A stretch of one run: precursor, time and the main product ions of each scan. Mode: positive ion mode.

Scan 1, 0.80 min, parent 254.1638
195.112, 100
125.070, 31
167.118, 29
196.116, 14
194.124, 9
254.165, 8
168.119, 4
220.117, 4
185.101, 3
98.061, 3
123.090, 3
237.151, 3
153.063, 3
154.079, 2

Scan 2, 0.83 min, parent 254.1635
195.113, 100
125.069, 17
254.160, 13
196.116, 13
167.116, 9
168.123, 7
194.132, 7
123.102, 5
166.129, 5
98.089, 4
136.073, 3
234.938, 3
82.066, 3
185.110, 3

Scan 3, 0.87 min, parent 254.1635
195.114, 100
167.117, 27
196.118, 23
125.072, 17
98.058, 16
70.066, 10
168.119, 8
122.099, 5
208.205, 5
126.056, 4
155.073, 4
120.082, 4
221.015, 4
197.136, 4

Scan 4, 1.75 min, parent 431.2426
217.119, 100
188.073, 50
332.142, 22
235.095, 21
185.091, 15
70.066, 15
146.060, 14
187.140, 14
129.102, 13
133.071, 10
245.119, 10
215.142, 10
169.138, 9
205.081, 9

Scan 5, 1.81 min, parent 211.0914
196.063, 100
168.070, 93
169.074, 58
183.089, 31
197.071, 26
110.069, 23
198.074, 18
162.104, 15
154.075, 14
181.074, 14
192.077, 13
182.075, 12
116.059, 11
83.059, 11

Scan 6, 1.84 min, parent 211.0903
168.069, 100
183.091, 44
196.065, 38
184.094, 16
110.072, 14
182.088, 10
142.056, 8
132.073, 8
193.071, 7
143.053, 7
70.066, 5
131.064, 5
150.981, 5
95.058, 5

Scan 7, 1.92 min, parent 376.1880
312.193, 100
239.138, 76
229.150, 48
181.096, 44
153.105, 28
212.096, 23
211.141, 21
294.185, 21
313.195, 21
155.075, 19
70.066, 14
86.092, 14
168.090, 13
209.053, 13

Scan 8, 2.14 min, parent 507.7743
217.122, 100
314.168, 45
474.213, 39
363.179, 33
191.081, 32
247.130, 28
266.123, 26
346.163, 25
328.688, 20
110.068, 20
345.167, 18
328.183, 18
207.117, 17
116.073, 17

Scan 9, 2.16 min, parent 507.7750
217.118, 100
314.169, 75
474.209, 34
266.122, 28
363.179, 26
473.229, 23
346.153, 20
328.181, 18
181.100, 18
491.230, 17
345.167, 16
191.082, 15
110.069, 15
476.263, 14

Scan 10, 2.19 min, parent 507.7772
217.119, 100
314.173, 68
266.126, 40
345.167, 36
363.177, 31
346.156, 25
474.208, 23
473.221, 23
235.119, 22
208.108, 20
110.072, 19
155.092, 19
181.098, 16
191.083, 14

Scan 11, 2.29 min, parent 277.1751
70.067, 100
183.150, 98
211.145, 91
169.134, 60
84.046, 48
130.054, 46
244.129, 45
86.097, 41
227.109, 39
197.127, 31
147.075, 19
98.062, 17
184.153, 16
165.142, 16

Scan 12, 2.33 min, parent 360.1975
229.156, 100
70.066, 28
230.156, 20
120.081, 19
104.051, 13
181.103, 13
247.115, 13
209.136, 11
263.137, 11
217.135, 10
213.061, 9
265.141, 8
211.143, 8
102.055, 8

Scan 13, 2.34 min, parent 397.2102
229.158, 100
70.066, 18
183.149, 17
266.114, 12
230.157, 11
143.115, 11
155.081, 9
130.045, 9
236.142, 9
193.095, 9
328.176, 8
148.105, 8
249.101, 8
171.112, 7

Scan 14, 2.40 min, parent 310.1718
244.167, 100
130.086, 38
70.068, 26
217.134, 26
147.113, 23
308.102, 14
227.139, 13
226.159, 11
84.081, 10
106.073, 9
190.043, 9
300.162, 9
104.054, 8
158.096, 8

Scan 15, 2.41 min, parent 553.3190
230.116, 100
229.154, 85
212.102, 33
244.129, 30
326.196, 24
245.114, 22
211.142, 17
309.144, 16
183.146, 14
213.098, 14
184.112, 12
199.183, 11
343.198, 10
197.123, 9

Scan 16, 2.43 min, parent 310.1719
244.166, 100
217.135, 54
120.082, 46
70.068, 32
147.113, 32
300.166, 17
129.105, 16
226.156, 14
218.131, 10
130.090, 8
293.128, 8
126.061, 7
170.138, 7
182.096, 6

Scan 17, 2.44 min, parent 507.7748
217.123, 100
314.175, 60
363.170, 49
266.124, 41
227.119, 39
473.223, 36
474.218, 34
218.125, 34
235.124, 31
346.155, 28
199.107, 27
328.160, 26
237.118, 25
209.093, 25

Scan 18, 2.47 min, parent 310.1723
244.165, 100
70.065, 47
217.135, 38
130.089, 34
147.117, 24
120.080, 23
226.154, 20
104.053, 19
300.177, 16
84.077, 14
129.103, 12
153.105, 8
125.071, 6
101.111, 6

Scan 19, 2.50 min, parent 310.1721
244.167, 100
217.135, 88
120.082, 80
70.066, 67
147.114, 54
130.086, 33
226.157, 31
104.054, 28
245.161, 26
84.081, 24
129.106, 16
300.168, 14
218.132, 12
148.117, 11

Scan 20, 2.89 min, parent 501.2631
230.114, 100
213.086, 39
183.151, 39
337.227, 35
261.125, 32
217.135, 29
155.084, 27
70.064, 24
365.216, 21
229.097, 21
233.130, 19
136.074, 18
252.132, 16
231.118, 16

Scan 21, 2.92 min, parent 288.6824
110.073, 100
223.157, 90
178.131, 56
116.065, 29
224.157, 25
111.079, 17
127.089, 17
251.151, 15
179.138, 11
252.154, 11
206.132, 10
286.178, 10
218.125, 9
231.115, 9

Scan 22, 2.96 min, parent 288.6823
178.133, 100
110.072, 76
223.154, 69
251.151, 38
116.072, 20
206.127, 13
216.077, 12
158.055, 11
159.062, 11
140.148, 10
161.083, 10
175.066, 10
228.121, 9
95.058, 9

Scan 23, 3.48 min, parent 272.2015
272.201, 100
184.077, 32
172.076, 30
270.188, 28
159.068, 24
185.082, 19
168.077, 18
160.069, 17
186.100, 17
143.091, 11
200.074, 11
178.042, 10
174.071, 9
201.076, 9

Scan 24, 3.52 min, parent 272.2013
272.201, 100
270.186, 53
159.066, 52
172.072, 20
185.082, 18
184.074, 16
188.070, 13
186.089, 10
102.094, 9
144.045, 9
146.057, 8
85.081, 7
214.124, 7
175.069, 7

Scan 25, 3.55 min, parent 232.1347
232.137, 100
175.062, 76
147.068, 45
146.064, 32
176.067, 31
230.155, 14
133.048, 10
159.067, 10
105.032, 9
189.077, 7
200.065, 7
173.085, 6
142.003, 5

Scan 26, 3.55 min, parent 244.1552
159.065, 100
184.075, 78
160.073, 48
172.075, 46
186.088, 31
183.061, 18
147.067, 15
196.073, 15
198.095, 15
185.082, 14
176.070, 12
158.056, 11
168.078, 11
200.105, 11

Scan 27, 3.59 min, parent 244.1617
159.068, 100
185.082, 49
242.155, 47
186.062, 43
160.074, 36
184.077, 34
175.068, 28
154.075, 24
172.077, 24
173.088, 22
147.068, 20
153.064, 18
198.096, 18
156.083, 17

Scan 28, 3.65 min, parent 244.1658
159.069, 100
175.061, 65
172.075, 50
186.085, 33
184.076, 33
160.069, 29
242.151, 26
185.086, 25
147.066, 18
146.058, 16
156.083, 14
174.051, 13
200.102, 13
187.093, 13

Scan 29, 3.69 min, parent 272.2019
272.198, 100
159.069, 56
184.077, 42
270.186, 42
172.077, 34
185.084, 16
173.087, 10
186.090, 10
158.062, 9
175.059, 8
160.080, 8
162.055, 7
105.044, 6
144.046, 6

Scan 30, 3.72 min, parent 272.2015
272.200, 100
159.068, 58
270.184, 43
184.077, 26
172.076, 15
185.084, 11
175.063, 9
198.090, 8
186.085, 8
187.089, 6
160.071, 6
229.181, 5
173.082, 5
161.075, 4

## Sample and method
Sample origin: Pseudomonas aeruginosa
MS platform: microTOF LC
Extract: ethyl acetate/methanol
Strain: PA14
Genotype: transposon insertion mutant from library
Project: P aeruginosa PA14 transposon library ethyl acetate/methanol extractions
